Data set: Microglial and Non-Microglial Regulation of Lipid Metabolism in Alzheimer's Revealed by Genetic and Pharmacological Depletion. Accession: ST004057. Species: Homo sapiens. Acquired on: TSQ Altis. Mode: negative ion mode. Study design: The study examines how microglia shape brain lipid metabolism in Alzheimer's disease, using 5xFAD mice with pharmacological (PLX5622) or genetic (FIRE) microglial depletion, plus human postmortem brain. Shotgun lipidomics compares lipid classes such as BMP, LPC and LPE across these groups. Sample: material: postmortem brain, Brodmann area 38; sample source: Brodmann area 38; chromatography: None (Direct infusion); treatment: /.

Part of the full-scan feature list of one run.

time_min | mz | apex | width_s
0.04 | 603.9 | 3.6e4 | 6
0.05 | 707.4 | 2.6e4 | 3
0.07 | 916.1 | 3.2e4 | 10
0.08 | 706.1 | 3.4e4 | 7
0.08 | 926.3 | 2.8e4 | 8
0.08 | 940.6 | 2.5e4 | 9
0.08 | 985.9 | 1.8e4 | 6
0.09 | 906.3 | 4.1e4 | 4
0.09 | 613.3 | 3.7e4 | 2
0.09 | 909.3 | 3.4e4 | 4
0.09 | 896.9 | 2.2e4 | 3
0.09 | 993.9 | 1.8e4 | 4
0.12 | 845.4 | 4.3e4 | 3
0.12 | 659.2 | 4.0e4 | 8
0.12 | 642.6 | 3.3e4 | 6
0.13 | 649.7 | 4.2e4 | 5
0.13 | 643.5 | 4.1e4 | 6
0.13 | 932.8 | 3.2e4 | 11
0.15 | 731.1 | 4.6e4 | 10
0.15 | 628.0 | 4.1e4 | 9
0.15 | 945.6 | 3.4e4 | 8
0.15 | 993.3 | 3.3e4 | 6
0.15 | 895.0 | 3.1e4 | 8
0.15 | 983.1 | 2.4e4 | 9
0.16 | 696.5 | 5.3e4 | 10
0.16 | 772.0 | 5.0e4 | 8
0.16 | 978.1 | 3.8e4 | 2
0.16 | 605.4 | 3.8e4 | 4
0.16 | 637.4 | 3.4e4 | 6
0.16 | 902.0 | 1.8e4 | 7
0.16 | 899.2 | 1.7e4 | 6
0.17 | 965.0 | 6.1e4 | 4
0.17 | 876.0 | 5.5e4 | 3
0.17 | 803.1 | 4.5e4 | 6
0.17 | 655.3 | 4.4e4 | 8
0.17 | 668.0 | 4.3e4 | 8
0.17 | 606.9 | 4.2e4 | 5
0.17 | 672.6 | 4.1e4 | 11
0.17 | 928.8 | 2.6e4 | 6
0.19 | 848.3 | 7.4e4 | 4
0.19 | 876.8 | 5.6e4 | 21
0.19 | 771.2 | 5.4e4 | 10
0.19 | 998.9 | 4.0e4 | 6
0.19 | 915.6 | 3.8e4 | 3
0.19 | 950.2 | 3.4e4 | 6
0.19 | 952.0 | 3.3e4 | 10
0.20 | 726.3 | 7.2e4 | 10
0.20 | 657.3 | 6.5e4 | 6
0.20 | 730.1 | 6.0e4 | 12
0.20 | 734.0 | 5.1e4 | 10
0.20 | 681.3 | 4.9e4 | 10
0.20 | 953.6 | 4.7e4 | 4
0.20 | 644.9 | 4.6e4 | 9
0.20 | 977.1 | 3.8e4 | 4
0.20 | 990.6 | 3.8e4 | 5
0.20 | 841.8 | 3.7e4 | 18
0.20 | 989.5 | 2.5e4 | 8
0.21 | 700.1 | 6.0e4 | 9
0.21 | 910.7 | 4.0e4 | 32
0.21 | 719.8 | 3.7e4 | 12
0.21 | 635.1 | 3.7e4 | 6
0.21 | 933.5 | 3.5e4 | 7
0.23 | 691.6 | 4.7e4 | 5
0.23 | 993.4 | 4.2e4 | 6
0.23 | 982.6 | 4.1e4 | 6
0.23 | 846.1 | 3.4e4 | 10
0.23 | 945.0 | 3.1e4 | 9
0.24 | 748.7 | 8.1e4 | 10
0.24 | 694.9 | 7.1e4 | 11
0.24 | 710.2 | 6.6e4 | 5
0.24 | 617.8 | 5.7e4 | 18
0.24 | 739.2 | 5.5e4 | 10
0.24 | 995.9 | 3.6e4 | 7
0.24 | 953.1 | 3.4e4 | 6
0.24 | 636.5 | 3.4e4 | 9
0.24 | 914.1 | 3.2e4 | 4
0.24 | 994.9 | 3.1e4 | 3
0.24 | 950.7 | 3.0e4 | 6
0.25 | 803.7 | 5.1e4 | 12
0.25 | 641.2 | 4.7e4 | 4
0.25 | 940.2 | 4.7e4 | 11
0.25 | 623.0 | 4.2e4 | 13
0.25 | 851.4 | 3.9e4 | 6
0.25 | 819.0 | 3.8e4 | 5
0.25 | 974.2 | 3.5e4 | 4
0.25 | 831.8 | 3.4e4 | 7
0.27 | 632.6 | 6.7e4 | 34
0.27 | 666.2 | 5.8e4 | 14
0.27 | 824.2 | 5.4e4 | 6
0.27 | 603.6 | 5.1e4 | 9
0.27 | 673.8 | 4.6e4 | 9
0.27 | 915.6 | 4.4e4 | 4
0.27 | 912.7 | 4.2e4 | 5
0.27 | 988.6 | 3.9e4 | 13
0.27 | 875.5 | 3.1e4 | 8
0.28 | 694.0 | 8.9e4 | 8
0.28 | 674.8 | 7.0e4 | 2
0.28 | 665.6 | 6.5e4 | 6
0.28 | 699.3 | 6.1e4 | 10
0.28 | 668.7 | 6.0e4 | 13
0.28 | 876.5 | 5.7e4 | 11
0.28 | 742.2 | 5.5e4 | 17
0.28 | 913.2 | 4.8e4 | 22
0.29 | 721.7 | 6.5e4 | 10
0.29 | 762.8 | 5.6e4 | 13
0.29 | 869.7 | 5.5e4 | 9
0.29 | 671.7 | 5.4e4 | 6
0.29 | 614.3 | 5.2e4 | 8
0.29 | 664.3 | 5.1e4 | 15
0.29 | 978.6 | 4.5e4 | 17
0.29 | 640.1 | 4.5e4 | 30
0.29 | 982.0 | 2.4e4 | 5
0.31 | 713.1 | 7.4e4 | 6
0.31 | 697.6 | 6.8e4 | 10
0.31 | 625.6 | 6.8e4 | 9
0.31 | 847.5 | 6.0e4 | 9
0.31 | 609.8 | 5.8e4 | 26
0.31 | 960.7 | 5.1e4 | 9
0.31 | 913.8 | 5.0e4 | 10
0.31 | 672.6 | 4.9e4 | 3
0.31 | 895.6 | 4.3e4 | 25
0.31 | 871.1 | 4.0e4 | 9
0.31 | 975.9 | 3.9e4 | 13
0.31 | 971.2 | 3.6e4 | 20
0.31 | 958.4 | 3.4e4 | 29
0.32 | 630.1 | 7.7e4 | 9
0.32 | 626.6 | 6.9e4 | 3
0.32 | 998.1 | 6.5e4 | 6
0.32 | 765.2 | 6.3e4 | 6
0.32 | 892.8 | 6.1e4 | 6
0.32 | 923.6 | 4.7e4 | 16
0.32 | 633.2 | 4.6e4 | 5
0.32 | 981.5 | 4.3e4 | 18
0.32 | 899.3 | 4.1e4 | 5
0.32 | 978.3 | 3.7e4 | 10
0.32 | 609.4 | 3.0e4 | 7
0.32 | 968.1 | 2.5e4 | 5
0.33 | 714.7 | 8.0e4 | 22
0.33 | 638.4 | 7.3e4 | 34
0.33 | 735.6 | 6.1e4 | 14
0.33 | 741.8 | 5.9e4 | 13
0.33 | 620.8 | 5.5e4 | 18
0.33 | 919.0 | 5.4e4 | 3
0.33 | 805.5 | 5.4e4 | 18
0.33 | 766.0 | 5.1e4 | 6
0.33 | 761.1 | 5.0e4 | 10
0.33 | 926.6 | 4.9e4 | 24
0.33 | 657.4 | 4.6e4 | 8
0.33 | 675.6 | 4.5e4 | 14
0.33 | 979.7 | 4.5e4 | 7
0.33 | 616.4 | 4.3e4 | 6
0.33 | 953.6 | 4.1e4 | 8
0.33 | 949.5 | 3.3e4 | 6
0.33 | 932.4 | 3.2e4 | 6
0.35 | 612.7 | 7.7e4 | 16
0.35 | 707.0 | 7.2e4 | 18
0.35 | 738.1 | 7.1e4 | 9
0.35 | 623.5 | 6.7e4 | 9
0.35 | 644.5 | 6.4e4 | 14
0.35 | 669.1 | 6.4e4 | 18
0.35 | 666.7 | 5.9e4 | 20
0.35 | 663.3 | 5.7e4 | 14
0.35 | 828.0 | 5.6e4 | 7
0.35 | 809.9 | 4.9e4 | 5
0.35 | 976.9 | 4.8e4 | 6
0.35 | 936.2 | 4.3e4 | 10
0.35 | 929.3 | 4.1e4 | 13
0.35 | 799.8 | 4.1e4 | 18
0.35 | 971.8 | 3.8e4 | 17
0.35 | 957.1 | 3.8e4 | 10
0.35 | 939.5 | 3.6e4 | 16
0.35 | 931.6 | 3.3e4 | 18
0.35 | 985.3 | 3.2e4 | 21
0.36 | 747.4 | 8.5e4 | 26
0.36 | 786.3 | 6.9e4 | 8
0.36 | 648.7 | 6.9e4 | 13
0.36 | 717.1 | 6.6e4 | 6
0.36 | 934.5 | 6.5e4 | 11
0.36 | 759.1 | 5.3e4 | 9
0.36 | 987.0 | 5.2e4 | 8
0.36 | 973.5 | 4.6e4 | 18
0.36 | 673.8 | 4.3e4 | 3
0.36 | 994.8 | 3.5e4 | 9
0.36 | 924.8 | 3.3e4 | 9
0.37 | 624.7 | 7.0e4 | 22
0.37 | 860.1 | 6.5e4 | 14
0.37 | 631.7 | 6.4e4 | 27
0.37 | 729.2 | 6.2e4 | 10
0.37 | 960.2 | 5.8e4 | 12
0.37 | 645.7 | 5.3e4 | 20
0.37 | 983.5 | 5.0e4 | 15
0.39 | 701.7 | 9.4e4 | 6
0.39 | 632.8 | 7.1e4 | 5
0.39 | 704.0 | 6.7e4 | 10
0.39 | 615.5 | 6.6e4 | 22
0.39 | 740.8 | 6.5e4 | 15
0.39 | 657.7 | 6.4e4 | 14
0.39 | 758.1 | 6.1e4 | 14
0.39 | 627.7 | 6.0e4 | 8
0.39 | 605.7 | 5.9e4 | 18
0.39 | 734.9 | 5.8e4 | 14
0.39 | 692.4 | 5.7e4 | 9
0.39 | 996.8 | 5.5e4 | 6
0.39 | 621.7 | 5.1e4 | 12
0.39 | 931.9 | 5.0e4 | 14
0.39 | 967.5 | 3.9e4 | 19
0.39 | 896.0 | 3.3e4 | 8
0.40 | 808.7 | 1.1e5 | 11
0.40 | 602.1 | 8.2e4 | 2
0.40 | 699.8 | 8.1e4 | 11
0.40 | 681.7 | 7.5e4 | 15
0.40 | 643.6 | 6.8e4 | 21
0.40 | 646.1 | 6.6e4 | 4
0.40 | 616.8 | 6.5e4 | 19
0.40 | 707.5 | 6.1e4 | 16
0.40 | 897.7 | 6.0e4 | 30
0.40 | 734.4 | 5.9e4 | 11
0.40 | 763.3 | 5.9e4 | 10
0.40 | 941.8 | 5.8e4 | 6
0.40 | 712.1 | 5.6e4 | 4
0.40 | 637.8 | 5.1e4 | 11
0.40 | 635.7 | 4.8e4 | 11
0.40 | 634.4 | 4.8e4 | 6
0.40 | 984.1 | 4.3e4 | 11
0.40 | 970.1 | 3.6e4 | 9
0.40 | 955.3 | 3.1e4 | 11
0.41 | 671.2 | 7.7e4 | 6
0.41 | 629.5 | 6.8e4 | 17
0.41 | 652.7 | 6.4e4 | 18
0.41 | 638.9 | 6.3e4 | 11
0.41 | 784.2 | 5.5e4 | 13
0.41 | 965.6 | 5.4e4 | 10
0.41 | 918.3 | 5.4e4 | 9
0.41 | 875.6 | 5.0e4 | 4
0.41 | 649.3 | 4.9e4 | 12
0.41 | 976.4 | 4.9e4 | 14
0.41 | 920.1 | 4.8e4 | 18
0.41 | 957.7 | 4.8e4 | 15
0.41 | 809.2 | 4.6e4 | 8
0.41 | 910.4 | 4.6e4 | 11
0.41 | 935.7 | 4.3e4 | 24
0.41 | 893.2 | 4.3e4 | 12
0.41 | 956.6 | 4.1e4 | 14
0.41 | 993.8 | 4.0e4 | 23
0.41 | 951.0 | 3.9e4 | 11
0.41 | 927.1 | 3.6e4 | 10
0.41 | 972.3 | 3.2e4 | 12
0.43 | 750.7 | 1.6e5 | 5
0.43 | 634.7 | 7.0e4 | 19
0.43 | 667.7 | 6.7e4 | 17
0.43 | 688.2 | 6.5e4 | 17
0.43 | 736.1 | 6.3e4 | 6
0.43 | 613.9 | 6.2e4 | 9
0.43 | 631.0 | 5.9e4 | 10
0.43 | 611.8 | 5.8e4 | 14
0.43 | 925.5 | 5.3e4 | 16
0.43 | 705.3 | 5.0e4 | 6
0.43 | 943.7 | 5.0e4 | 11
0.43 | 843.8 | 4.8e4 | 6
0.43 | 807.3 | 4.6e4 | 8
0.43 | 940.7 | 4.4e4 | 16
0.43 | 947.6 | 3.2e4 | 17
0.44 | 678.8 | 1.3e5 | 6
0.44 | 769.8 | 7.9e4 | 4
0.44 | 607.9 | 7.5e4 | 33
0.44 | 690.8 | 7.5e4 | 7
0.44 | 618.7 | 7.5e4 | 12
0.44 | 610.7 | 7.3e4 | 22
0.44 | 642.9 | 7.3e4 | 13
0.44 | 604.7 | 6.9e4 | 18
0.44 | 702.1 | 6.8e4 | 5
0.44 | 706.6 | 6.6e4 | 14
0.44 | 692.8 | 6.4e4 | 14
0.44 | 654.7 | 6.3e4 | 14
0.44 | 641.1 | 6.3e4 | 14
0.44 | 986.6 | 6.3e4 | 8
0.44 | 655.9 | 6.2e4 | 8
0.44 | 673.2 | 6.2e4 | 4
0.44 | 628.2 | 5.9e4 | 10
0.44 | 661.8 | 5.8e4 | 10
0.44 | 674.2 | 5.6e4 | 4
0.44 | 994.4 | 5.3e4 | 10
0.44 | 735.4 | 4.9e4 | 10
0.44 | 930.2 | 4.5e4 | 6
0.44 | 972.7 | 4.4e4 | 19
0.44 | 998.6 | 4.2e4 | 7
0.44 | 859.2 | 3.9e4 | 22
0.44 | 939.0 | 3.8e4 | 11
0.44 | 892.2 | 3.3e4 | 4
0.45 | 658.7 | 1.2e5 | 13
0.45 | 740.0 | 1.1e5 | 8
0.45 | 680.7 | 9.1e4 | 6
0.45 | 712.5 | 8.8e4 | 29
0.45 | 647.7 | 8.5e4 | 6
0.45 | 671.8 | 8.0e4 | 10
0.45 | 691.8 | 7.3e4 | 13
0.45 | 641.9 | 6.2e4 | 9
0.45 | 650.1 | 6.2e4 | 16
0.45 | 637.0 | 5.4e4 | 10
0.45 | 942.7 | 4.9e4 | 11
0.45 | 908.6 | 4.7e4 | 18
0.45 | 662.5 | 4.5e4 | 22
0.45 | 937.4 | 4.2e4 | 6
0.45 | 855.2 | 4.1e4 | 10
0.45 | 922.9 | 3.9e4 | 10
0.47 | 622.7 | 8.1e4 | 19
0.47 | 722.7 | 7.5e4 | 11
0.47 | 642.6 | 7.3e4 | 9
0.47 | 889.5 | 6.8e4 | 5
0.47 | 903.0 | 6.8e4 | 2
0.47 | 984.7 | 6.8e4 | 22
0.47 | 655.1 | 6.5e4 | 13
0.47 | 669.6 | 6.5e4 | 13
0.47 | 670.8 | 6.4e4 | 9
0.47 | 977.7 | 6.3e4 | 17
0.47 | 668.3 | 6.3e4 | 17
0.47 | 733.0 | 5.9e4 | 14
0.47 | 952.5 | 5.9e4 | 11
0.47 | 636.4 | 5.7e4 | 18
0.47 | 980.5 | 5.6e4 | 8
0.47 | 675.2 | 5.5e4 | 12
0.47 | 661.3 | 5.4e4 | 15
0.47 | 965.2 | 5.3e4 | 6
0.47 | 989.6 | 5.2e4 | 6
0.47 | 697.3 | 5.2e4 | 16
0.47 | 968.6 | 5.0e4 | 17
0.47 | 639.9 | 4.9e4 | 10
0.47 | 991.7 | 4.7e4 | 16
0.47 | 959.4 | 4.5e4 | 12
0.47 | 988.6 | 4.0e4 | 11
0.48 | 738.9 | 1.1e5 | 5
0.48 | 816.2 | 7.9e4 | 5
0.48 | 606.7 | 7.3e4 | 15
0.48 | 719.8 | 7.2e4 | 8
0.48 | 609.0 | 6.9e4 | 13
0.48 | 650.8 | 6.9e4 | 12
0.48 | 668.7 | 6.8e4 | 8
0.48 | 648.5 | 6.6e4 | 18
0.48 | 644.9 | 6.5e4 | 6
0.48 | 673.7 | 6.2e4 | 3
0.48 | 651.6 | 6.1e4 | 19
0.48 | 630.8 | 5.9e4 | 14
0.48 | 924.4 | 5.6e4 | 14
0.48 | 667.2 | 5.6e4 | 10
0.48 | 652.2 | 5.3e4 | 6
0.48 | 697.9 | 5.2e4 | 20
0.48 | 982.3 | 5.0e4 | 7
0.48 | 695.4 | 4.9e4 | 18
0.48 | 966.8 | 4.9e4 | 3
0.48 | 662.8 | 4.9e4 | 16
0.48 | 997.5 | 4.8e4 | 10
0.48 | 931.3 | 4.4e4 | 7
0.48 | 979.4 | 4.3e4 | 15
0.48 | 993.2 | 4.2e4 | 14
0.48 | 912.2 | 3.5e4 | 10
0.48 | 960.7 | 3.3e4 | 6
0.49 | 646.7 | 8.4e4 | 15
0.49 | 641.6 | 7.8e4 | 3
0.49 | 666.0 | 7.4e4 | 10
0.49 | 664.7 | 7.3e4 | 5
0.49 | 635.3 | 7.1e4 | 5
0.49 | 676.7 | 7.0e4 | 8
0.49 | 771.0 | 6.7e4 | 6
0.49 | 656.9 | 6.4e4 | 11
0.49 | 721.5 | 5.8e4 | 18
0.49 | 691.1 | 5.5e4 | 10
0.49 | 625.8 | 5.5e4 | 22
0.49 | 633.4 | 5.2e4 | 13
0.49 | 977.4 | 5.2e4 | 5
0.49 | 974.9 | 5.0e4 | 14
0.49 | 612.3 | 4.7e4 | 14
0.49 | 941.5 | 4.3e4 | 22
0.49 | 897.3 | 4.2e4 | 6
0.49 | 989.1 | 4.1e4 | 9
0.49 | 952.1 | 3.2e4 | 9
0.51 | 603.0 | 8.0e4 | 8
0.51 | 732.4 | 7.3e4 | 32
0.51 | 613.3 | 7.2e4 | 17
0.51 | 608.5 | 6.9e4 | 16
0.51 | 627.3 | 6.9e4 | 21
0.51 | 604.2 | 6.5e4 | 8
0.51 | 615.0 | 6.1e4 | 7
0.51 | 649.8 | 5.5e4 | 13
0.51 | 734.0 | 5.5e4 | 5
0.51 | 696.3 | 5.5e4 | 18
0.51 | 985.8 | 5.2e4 | 14
0.51 | 935.2 | 4.6e4 | 8
0.51 | 898.0 | 4.0e4 | 6
0.51 | 881.0 | 3.8e4 | 10
0.51 | 998.9 | 3.7e4 | 6
0.52 | 739.7 | 8.5e4 | 17
0.52 | 909.7 | 6.7e4 | 15
0.52 | 760.0 | 6.6e4 | 7
0.52 | 871.7 | 6.2e4 | 19
0.52 | 903.6 | 5.4e4 | 18
0.52 | 945.6 | 5.2e4 | 9
0.53 | 619.5 | 1.0e5 | 11
0.53 | 680.3 | 7.6e4 | 7
0.53 | 732.0 | 5.9e4 | 10
0.53 | 734.8 | 5.8e4 | 11
